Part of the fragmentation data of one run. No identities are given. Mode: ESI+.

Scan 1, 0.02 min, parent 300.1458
strong (>30%): 282.3101 283.2129
medium (5-30%): 100.1054 181.1849 240.2443 256.8480 263.2652 284.0461
weak (<5%): 156.9134 211.2534

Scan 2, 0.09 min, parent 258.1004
strong (>30%): 258.0970
weak (<5%): 100.0505 104.0007 108.0584 161.8509 163.1265 191.9148 219.0572 254.8163

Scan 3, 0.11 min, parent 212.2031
strong (>30%): 124.0440 152.1508 153.0269 180.2202 195.2124
medium (5-30%): 114.0222 140.1696

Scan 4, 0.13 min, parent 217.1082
strong (>30%): 155.1129 173.0946 199.1522
medium (5-30%): 158.0098 161.0854
weak (<5%): 89.0568 128.1715 129.0611

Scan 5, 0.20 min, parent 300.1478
strong (>30%): 167.1693 199.2566 283.2776
medium (5-30%): 95.1023 129.1558 178.2215 225.1639 240.1891 241.2291 259.0233

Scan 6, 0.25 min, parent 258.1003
strong (>30%): 258.0970
weak (<5%): 148.1091 183.7950 209.9389 222.1959

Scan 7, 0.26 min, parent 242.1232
strong (>30%): 224.1416 225.2516
medium (5-30%): 80.9963 154.0004 182.1823
weak (<5%): 128.1013 196.0742 206.1964

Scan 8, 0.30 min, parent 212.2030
strong (>30%): 137.1507 147.9449 153.0815 179.2081 180.1541
medium (5-30%): 83.0433

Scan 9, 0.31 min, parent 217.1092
strong (>30%): 155.0992 173.1167 199.1840
medium (5-30%): 125.0676
weak (<5%): 157.9130

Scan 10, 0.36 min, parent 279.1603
strong (>30%): 149.1306 205.1233
medium (5-30%): 125.0379 127.0920 152.9812 173.1994 177.1078 221.0678
weak (<5%): 144.9752 201.8166

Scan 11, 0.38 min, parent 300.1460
strong (>30%): 282.3521 283.2434
medium (5-30%): 130.0442 199.2365 215.2216 216.2121 240.1519 254.2028 269.1926 281.2990

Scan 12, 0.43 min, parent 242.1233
strong (>30%): 225.2329
medium (5-30%): 72.0954 124.1051 145.0267 177.1761 182.2284 207.1035 225.9980
weak (<5%): 126.1660

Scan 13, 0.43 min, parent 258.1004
strong (>30%): 258.0974
weak (<5%): 106.0657 134.8881 141.9420 252.2374

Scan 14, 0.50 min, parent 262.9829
strong (>30%): 104.9831 216.2157
medium (5-30%): 114.0783 138.1580 164.1913 171.1613 204.1832
weak (<5%): 99.0690

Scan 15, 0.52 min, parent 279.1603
strong (>30%): 149.0761 205.0547 261.2934
medium (5-30%): 123.1010 153.0940 163.1586 203.0899 221.0567 223.2386 235.1241

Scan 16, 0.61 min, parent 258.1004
strong (>30%): 258.0972
weak (<5%): 129.9578 135.9784 202.2530 248.9824

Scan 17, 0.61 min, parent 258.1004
strong (>30%): 240.3433 241.2435
medium (5-30%): 80.9388 142.6430 147.7874
weak (<5%): 156.1134

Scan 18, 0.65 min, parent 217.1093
strong (>30%): 155.1056 173.1581 199.1143
medium (5-30%): 109.0357 111.0267 158.0038
weak (<5%): 59.0641 83.0850 129.0495 189.2177

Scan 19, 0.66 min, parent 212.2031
strong (>30%): 141.1017 195.1624
medium (5-30%): 127.1241 140.1687

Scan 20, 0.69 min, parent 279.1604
strong (>30%): 149.0852 205.1404 261.1781
medium (5-30%): 166.9308 181.1726 192.0255 219.1169 221.0842 233.1656 242.1719

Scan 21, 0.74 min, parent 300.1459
strong (>30%): 224.2036 268.2899 272.1913 282.3186
medium (5-30%): 170.1875 240.2220 269.2115

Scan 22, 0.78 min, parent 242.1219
strong (>30%): 207.2289 224.2433 225.2273
medium (5-30%): 72.0780 81.0095 135.1781 156.0797 181.1828 196.2272
weak (<5%): 222.8571

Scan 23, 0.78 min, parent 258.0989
strong (>30%): 258.0974
weak (<5%): 99.9684 110.1183 152.1891 211.7651 224.2048

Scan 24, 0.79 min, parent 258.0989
strong (>30%): 228.2899 230.5037 240.1261 241.3337
medium (5-30%): 201.2637 217.1624
weak (<5%): 57.3444

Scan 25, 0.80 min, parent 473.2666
strong (>30%): 228.2521 345.4078 387.2929 388.1354 391.0963 404.4097 414.0571 428.9671 442.5065
medium (5-30%): 455.3232

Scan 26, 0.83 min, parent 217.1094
strong (>30%): 155.0474 173.0758 199.2270
medium (5-30%): 59.0852 111.1195 124.9646 176.0867
weak (<5%): 133.0823

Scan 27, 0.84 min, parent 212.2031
strong (>30%): 86.0618 136.1745 178.1898 194.1028
medium (5-30%): 138.1773 149.9546 179.1800 180.1724 184.1649 195.0743

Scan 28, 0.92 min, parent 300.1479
strong (>30%): 149.1814 282.2474 283.2981
medium (5-30%): 147.1038 212.2498 225.0887 240.2806 241.9168 257.8387 270.1615

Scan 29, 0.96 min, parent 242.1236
strong (>30%): 182.1180 188.1671 224.1385
medium (5-30%): 72.0757 156.1126 200.2385 206.2093 207.1448 215.0660

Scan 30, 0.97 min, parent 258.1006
strong (>30%): 258.0972
weak (<5%): 146.1851 193.1566

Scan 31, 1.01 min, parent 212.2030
strong (>30%): 99.1204 126.1528 152.1489 195.1119
medium (5-30%): 74.0929 136.0889 138.0331 156.1566

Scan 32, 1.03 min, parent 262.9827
strong (>30%): 105.0290 165.0824 179.2299 180.8707 232.1066 245.2970
medium (5-30%): 111.0623 164.1891
weak (<5%): 103.8972 220.9939

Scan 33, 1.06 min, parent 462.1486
strong (>30%): 445.1627
medium (5-30%): 255.1443 418.1205 429.1813 444.5317 452.7698
weak (<5%): 310.2685 314.1164 376.9707 446.4415

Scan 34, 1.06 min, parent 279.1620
strong (>30%): 220.9711
medium (5-30%): 100.9227 108.9788 149.0239 149.8793 166.8220 197.1580 206.7653 223.1183 223.9811

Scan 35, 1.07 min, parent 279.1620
strong (>30%): 149.0964 205.1743
medium (5-30%): 109.1456 167.1694 207.2260 220.9157 251.2274
weak (<5%): 179.1658 194.0276 204.2079

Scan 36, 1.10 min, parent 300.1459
strong (>30%): 262.2877 268.3193 282.0207 283.2131
medium (5-30%): 159.1387 168.0605 228.2531 239.9973 264.3159 272.2842

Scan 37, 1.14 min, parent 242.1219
strong (>30%): 224.2062
medium (5-30%): 92.9824 142.0281 182.1278 207.1618 214.2382 225.2065

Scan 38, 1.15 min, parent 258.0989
strong (>30%): 258.0970
weak (<5%): 132.1593 135.9192 186.1360 189.1020 195.1567 207.9864

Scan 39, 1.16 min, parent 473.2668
strong (>30%): 197.2150 253.1704 388.3947 390.9249 405.2625 413.3148 455.1704 456.3492
medium (5-30%): 223.0483 284.9257

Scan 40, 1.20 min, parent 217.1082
strong (>30%): 155.1680 173.1991 200.1288
medium (5-30%): 125.1406 146.9789 174.9790
weak (<5%): 190.1902

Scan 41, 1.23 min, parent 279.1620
strong (>30%): 95.9243 111.0807 118.9767 162.1169 196.9259 206.0122 206.8241 220.9709 259.8183

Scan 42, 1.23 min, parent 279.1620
strong (>30%): 149.0344 161.1383 205.0440
medium (5-30%): 75.0676 120.9934 163.1175 187.2388 219.2525 238.1742
weak (<5%): 195.2388

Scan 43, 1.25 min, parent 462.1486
strong (>30%): 444.3121 445.1756
medium (5-30%): 303.2191 345.0567 356.4295 443.3925
weak (<5%): 255.2182 346.0173 376.3642 393.9538

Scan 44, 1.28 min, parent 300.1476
strong (>30%): 282.3113
medium (5-30%): 75.0685 212.8232 215.2071 217.2252 240.1368 254.3184 259.1042 264.3182 281.3446

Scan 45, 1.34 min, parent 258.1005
strong (>30%): 258.0971
weak (<5%): 97.0768 97.9171 105.8875 186.0665 216.8986 219.7535 245.1784

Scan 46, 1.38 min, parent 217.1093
strong (>30%): 173.0994 199.1760
medium (5-30%): 111.0492 155.1393 158.1599 188.9640
weak (<5%): 128.0837 145.1812

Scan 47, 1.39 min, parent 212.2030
strong (>30%): 94.1113 136.1758 140.0674 153.0369 194.2104
medium (5-30%): 113.1322 141.0883 154.0679 155.1209 179.1221

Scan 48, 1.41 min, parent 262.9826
strong (>30%): 105.0248 163.1767 179.1133 227.0943 245.2008 246.2993
medium (5-30%): 110.1116 191.1708 202.9264 217.1710

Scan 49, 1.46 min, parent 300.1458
strong (>30%): 282.2868 283.1653
medium (5-30%): 163.0828 199.1420 225.0996 240.1519 241.2617 254.2267 265.1238 281.1174

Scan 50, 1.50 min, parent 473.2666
strong (>30%): 291.2141 388.9579 399.2994 438.3792 455.4677
medium (5-30%): 225.0305 387.9645 391.1214 413.3709 429.1264

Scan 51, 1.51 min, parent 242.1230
strong (>30%): 142.1348 224.1954 225.2167
medium (5-30%): 114.0501
weak (<5%): 214.2574

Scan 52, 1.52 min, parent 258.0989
strong (>30%): 258.0972
weak (<5%): 154.1725 192.7981 243.9290 244.2850 251.7804 253.7922

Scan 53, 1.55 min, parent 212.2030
strong (>30%): 136.1579 195.1864
medium (5-30%): 58.0724 97.1085 141.1426 142.1788 148.1010 164.1988

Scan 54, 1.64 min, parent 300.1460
strong (>30%): 200.0159 282.2509 283.1963
medium (5-30%): 99.0927 172.1421 179.0840 185.1223 242.1226 258.2233 268.8284

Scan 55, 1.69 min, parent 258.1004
strong (>30%): 258.0970
weak (<5%): 106.9493 110.0948 132.1423 181.0988 206.1724 221.0370

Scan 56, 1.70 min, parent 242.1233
strong (>30%): 224.1904 225.2101
medium (5-30%): 156.1826 197.9426 201.0259 207.2570

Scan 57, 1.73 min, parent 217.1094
strong (>30%): 155.1429 173.1438 199.0646
medium (5-30%): 128.0976 181.1065
weak (<5%): 170.9887 176.0903

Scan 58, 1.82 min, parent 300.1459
strong (>30%): 85.0925 93.1250 153.1424 214.9536 241.0389 255.9426
medium (5-30%): 186.0494

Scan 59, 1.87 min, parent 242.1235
strong (>30%): 207.1443 224.2537 225.2259
medium (5-30%): 166.1145 182.0079
weak (<5%): 200.1281

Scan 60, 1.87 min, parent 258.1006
strong (>30%): 258.0989
weak (<5%): 109.1377 118.8618 143.0936 162.0351 255.1784

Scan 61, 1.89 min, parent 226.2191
strong (>30%): 149.1810 168.2199 209.2094
medium (5-30%): 136.1271 142.1630 154.1797 182.1796

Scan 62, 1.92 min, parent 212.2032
strong (>30%): 72.2308 86.2677 136.2340 152.2297 153.0140 179.5449 180.2116 194.3272 195.3705
medium (5-30%): 149.1409

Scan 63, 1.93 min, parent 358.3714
strong (>30%): 115.0846 145.0840 273.0283 284.2976 298.2750 300.2414 316.0179 340.1810 341.1880
medium (5-30%): 297.3106

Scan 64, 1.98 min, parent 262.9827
strong (>30%): 104.9631 121.1123 180.9943
medium (5-30%): 135.1105 165.1200 187.1588 204.9916 245.2232
weak (<5%): 179.0725 202.9513

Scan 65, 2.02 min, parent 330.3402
strong (>30%): 330.3376
weak (<5%): 150.0408 173.2065 186.0438 190.1990 195.9590 258.8364 262.9844

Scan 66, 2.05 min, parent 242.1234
strong (>30%): 224.2254 225.2245
medium (5-30%): 137.0767 142.1527 207.2132
weak (<5%): 184.0678

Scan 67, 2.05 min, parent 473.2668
strong (>30%): 387.7434 413.1285 415.1293 417.3603 441.3744 455.4093
medium (5-30%): 299.2062 397.1780 404.9633 456.2179

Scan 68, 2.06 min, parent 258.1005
strong (>30%): 258.0970
weak (<5%): 217.0961 225.0113 234.7981 239.2297 255.1472

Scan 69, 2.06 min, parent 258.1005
strong (>30%): 240.3413
medium (5-30%): 118.2227 142.2598 155.0832 163.2572 211.6618 231.3655 241.1795
weak (<5%): 99.2000

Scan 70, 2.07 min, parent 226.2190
strong (>30%): 100.1164 208.1956
medium (5-30%): 72.0808 141.1537 154.1035 185.0623 193.2332
weak (<5%): 137.1288 180.1024

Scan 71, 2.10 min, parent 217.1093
strong (>30%): 155.1566 173.1053 199.1081
medium (5-30%): 83.0310 85.0312 111.0701 124.9473 129.9774 143.0398 200.2276

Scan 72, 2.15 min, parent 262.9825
strong (>30%): 105.0634 245.2614
medium (5-30%): 125.0137 183.1920 214.1585 217.1075 221.1205 244.1529
weak (<5%): 127.0439 191.2431

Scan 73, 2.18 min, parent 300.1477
strong (>30%): 227.1731 239.7860 272.3357 282.1078 283.2803
medium (5-30%): 158.9388 225.2562 241.1819 264.2342 265.2502

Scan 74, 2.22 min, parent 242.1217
strong (>30%): 224.2720 225.2537
medium (5-30%): 145.1169 149.1965 156.1824 166.1118 174.1987 185.1996 206.2074 207.1521

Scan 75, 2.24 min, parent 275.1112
strong (>30%): 275.1110
medium (5-30%): 214.1447
weak (<5%): 97.1123 116.1103 119.9320 165.8916 231.9051 258.1717

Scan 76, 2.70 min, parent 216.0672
strong (>30%): 85.0381 128.1243
medium (5-30%): 146.0869 153.8920 174.1825 184.1735 198.1034
weak (<5%): 157.1222

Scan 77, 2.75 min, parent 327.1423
strong (>30%): 132.9969 177.1571 250.9586
medium (5-30%): 89.0712 221.2044 239.2849 245.0741 282.1364 309.3485 310.3227

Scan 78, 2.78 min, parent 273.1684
strong (>30%): 159.1544 169.1157 213.1913 228.1550 231.0749 240.9765 255.2485
medium (5-30%): 199.9878 206.1039 243.2677

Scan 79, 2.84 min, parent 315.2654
strong (>30%): 254.2120
medium (5-30%): 315.2646
weak (<5%): 128.9541

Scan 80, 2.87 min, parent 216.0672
strong (>30%): 198.2196
medium (5-30%): 127.0646 127.9843 185.1219 199.2527
weak (<5%): 156.1984 184.0923 188.1058

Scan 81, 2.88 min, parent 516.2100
strong (>30%): 401.1957 498.4761 499.2058
medium (5-30%): 272.2751 416.3738 437.2653 463.1258 481.3087 484.3400 497.3027

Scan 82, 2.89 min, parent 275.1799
strong (>30%): 275.1798
medium (5-30%): 128.9539
weak (<5%): 148.0432 172.8508 187.1278 193.1017 221.1445 225.0051 231.8833 234.9185

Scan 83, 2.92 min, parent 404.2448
strong (>30%): 135.0471 237.2250 266.1969 317.1300 345.1907 368.2605 386.2347 387.2585
medium (5-30%): 247.2831 313.9427

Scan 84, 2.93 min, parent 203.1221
strong (>30%): 121.0885 161.0444
medium (5-30%): 71.0745 76.1016 141.1704 159.0371

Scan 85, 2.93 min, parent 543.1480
strong (>30%): 375.0319 458.2556 461.1441 463.3174 483.0966 485.3892 525.3793
medium (5-30%): 454.2831 459.3081 524.5275

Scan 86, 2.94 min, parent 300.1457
strong (>30%): 269.2340 282.3030 283.1414
medium (5-30%): 173.9229 194.1214 201.0864 240.0893 254.2401 264.2205 268.3336

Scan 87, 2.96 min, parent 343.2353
strong (>30%): 199.1448 201.1604 282.2437
medium (5-30%): 116.0709 343.2366
weak (<5%): 130.0868 197.1296 261.0151

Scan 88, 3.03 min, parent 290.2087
strong (>30%): 95.8848 156.0526 168.9399 196.8945 235.1921 237.1737 261.2841 267.0590 287.7253 290.2112

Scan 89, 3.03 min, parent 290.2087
strong (>30%): 202.2125 245.2763 249.2342 273.3252
medium (5-30%): 207.1249 208.1864 239.8279 244.2897 247.0988 272.1564

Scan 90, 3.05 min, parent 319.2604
strong (>30%): 232.2349 273.2035 301.2340
medium (5-30%): 220.1323 225.2287 237.0974 257.3116 261.2275 263.2710 302.2229

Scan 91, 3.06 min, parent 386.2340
strong (>30%): 328.1712 368.3979 369.3055
medium (5-30%): 301.3353 304.2549 305.1890 318.9895 325.4010 332.8874 350.4105

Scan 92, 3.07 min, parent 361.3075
strong (>30%): 250.1190 300.3491 343.2681
medium (5-30%): 179.1217 233.2603 259.3016 269.3029 276.0736 325.6711 326.3440

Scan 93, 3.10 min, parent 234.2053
strong (>30%): 151.1486
medium (5-30%): 152.1910 159.1149 216.1502
weak (<5%): 206.2086

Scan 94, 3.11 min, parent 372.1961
strong (>30%): 260.2831 314.2635 354.3294 355.2264
medium (5-30%): 135.0422 241.1102 290.1295 312.3245 322.1282 340.2501

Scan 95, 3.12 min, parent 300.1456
strong (>30%): 254.3159 283.1858
medium (5-30%): 111.1027 128.0418 161.0982 183.1981 227.1750 255.2770 268.1935 281.2767

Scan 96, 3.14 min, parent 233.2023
strong (>30%): 107.1447 108.1272 177.1322
medium (5-30%): 89.0067 90.1181 170.1267 205.1878 215.2212

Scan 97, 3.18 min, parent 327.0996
strong (>30%): 245.0431 250.9822 309.1941
medium (5-30%): 89.1189 133.0512 172.1333 175.1043 253.2895 266.0953 318.2509

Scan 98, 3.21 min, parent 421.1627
strong (>30%): 340.1691 341.2154
medium (5-30%): 128.8867 339.0667 357.1680 362.6922 376.2689 385.2223 404.3211 412.9128

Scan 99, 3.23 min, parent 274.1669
strong (>30%): 116.1105 172.1864 256.2843 257.1978
medium (5-30%): 159.1940 168.9742 171.0169 205.9441 233.1345
weak (<5%): 216.1015

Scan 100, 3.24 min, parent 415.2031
strong (>30%): 117.1223 119.0569 357.2297
medium (5-30%): 279.1400 295.1949 354.3629 355.2051 379.2469 397.2721 398.2641

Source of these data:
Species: Homo sapiens
Mass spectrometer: LTQ Orbitrap Velos
Sample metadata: treatment: GFP plasmid; time: 48 h; strain: HEK293T; material: cells
Project: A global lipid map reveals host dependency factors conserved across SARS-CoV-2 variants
